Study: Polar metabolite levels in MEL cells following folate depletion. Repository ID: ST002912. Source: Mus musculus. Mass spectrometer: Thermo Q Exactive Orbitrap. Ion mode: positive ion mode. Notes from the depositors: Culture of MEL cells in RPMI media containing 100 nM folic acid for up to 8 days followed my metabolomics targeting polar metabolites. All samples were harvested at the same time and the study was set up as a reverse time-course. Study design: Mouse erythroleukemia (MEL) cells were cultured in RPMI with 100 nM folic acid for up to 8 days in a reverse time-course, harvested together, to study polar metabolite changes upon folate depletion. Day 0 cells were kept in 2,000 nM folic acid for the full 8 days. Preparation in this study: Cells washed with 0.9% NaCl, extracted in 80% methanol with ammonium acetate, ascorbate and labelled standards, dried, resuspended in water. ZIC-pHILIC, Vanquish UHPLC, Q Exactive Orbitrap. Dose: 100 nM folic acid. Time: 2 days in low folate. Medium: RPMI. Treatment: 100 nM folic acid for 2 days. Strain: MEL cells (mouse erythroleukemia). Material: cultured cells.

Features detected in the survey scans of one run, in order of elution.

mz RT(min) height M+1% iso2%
419.035 11.13 1.8e5 - -
347.167 11.13 1.6e5 - -
186.016 11.13 1.5e5 - -
912.006 11.13 1.4e5 - -
97.027 11.13 9.3e4 - -
554.078 11.13 9.0e4 - -
112.967 11.13 8.7e4 - -
359.084 11.13 8.3e4 - -
246.133 11.13 7.5e4 - -
685.944 11.13 7.5e4 - -
337.171 11.13 7.0e4 - -
286.079 11.15 1.3e5 - -
269.053 11.15 1.0e5 - -
228.195 11.17 8.0e5 - -
194.084 11.17 3.3e5 - -
441.110 11.17 2.4e5 18 -
97.029 11.17 2.0e5 - -
214.180 11.17 1.9e5 - -
431.384 11.17 1.4e5 32 -
426.090 11.17 1.4e5 - -
239.148 11.17 1.3e5 - -
198.112 11.17 8.6e4 - -
230.139 11.17 8.1e4 - -
300.201 11.17 7.9e4 - -
316.284 11.17 7.4e4 - -
426.991 11.19 1.7e5 - -
178.950 11.21 7.2e5 - -
589.044 11.21 7.0e5 19 -
328.019 11.21 6.5e5 6 -
567.061 11.21 4.5e5 - -
319.113 11.21 3.7e5 - -
344.108 11.21 3.4e5 14 -
364.171 11.21 2.7e5 15 -
213.016 11.21 2.4e5 - -
332.974 11.21 2.1e5 - -
200.164 11.21 1.9e5 - -
176.037 11.21 1.8e5 - -
605.009 11.21 1.7e5 - -
258.073 11.21 1.5e5 - -
200.932 11.21 1.1e5 - -
582.952 11.21 1.0e5 - -
120.065 11.21 8.2e4 - -
708.254 11.21 7.6e4 - -
389.966 11.21 7.2e4 - -
274.014 11.22 2.0e5 - -
372.544 11.24 4.3e5 23 -
226.055 11.24 1.0e5 - -
611.025 11.24 9.1e4 - -
319.160 11.26 9.7e4 - -
128.107 11.28 4.0e5 - -
247.093 11.28 1.8e5 - -
364.065 11.28 1.7e5 - -
173.056 11.28 9.3e4 - -
121.966 11.28 7.7e4 - -
227.175 11.28 7.2e4 - -
366.096 11.28 7.2e4 - -
213.048 11.28 7.1e4 - -
252.992 11.28 7.1e4 - -
428.107 11.30 7.2e5 13 -
308.065 11.30 2.2e5 - -
350.155 11.32 4.9e5 14 -
305.097 11.32 4.4e5 - -
320.073 11.32 2.0e5 - -
437.133 11.32 8.6e4 - -
303.047 11.34 4.3e5 10 -
324.216 11.36 9.4e4 - -
172.060 11.36 8.4e4 - -
203.139 11.36 7.2e4 - -
321.057 11.38 1.0e5 - -
366.069 11.40 6.4e5 10 -
284.196 11.40 5.8e5 - -
429.089 11.40 5.2e5 - -
177.050 11.40 4.5e5 - -
333.058 11.40 4.0e5 12 -
306.094 11.40 3.4e5 - -
102.128 11.40 3.1e5 - -
559.199 11.40 2.5e5 - -
175.144 11.40 2.4e5 - -
289.114 11.40 2.4e5 - -
273.253 11.40 2.3e5 24 -
430.098 11.40 1.9e5 - -
134.045 11.40 1.7e5 - -
257.153 11.40 1.7e5 - -
383.095 11.40 1.7e5 - -
298.992 11.40 1.3e5 - -
199.032 11.40 1.3e5 - -
369.080 11.40 1.2e5 - -
260.053 11.40 1.1e5 - -
206.113 11.40 1.0e5 - -
305.000 11.40 9.7e4 - -
222.108 11.40 9.1e4 - -
617.947 11.40 8.0e4 - -
304.024 11.40 7.5e4 - -
391.182 11.40 7.5e4 - -
339.014 11.40 7.4e4 - -
105.954 11.40 7.3e4 - -
327.079 11.40 7.1e4 - -
360.995 11.40 6.9e4 - -
521.066 11.42 2.1e5 - -
98.984 11.44 3.3e5 - -
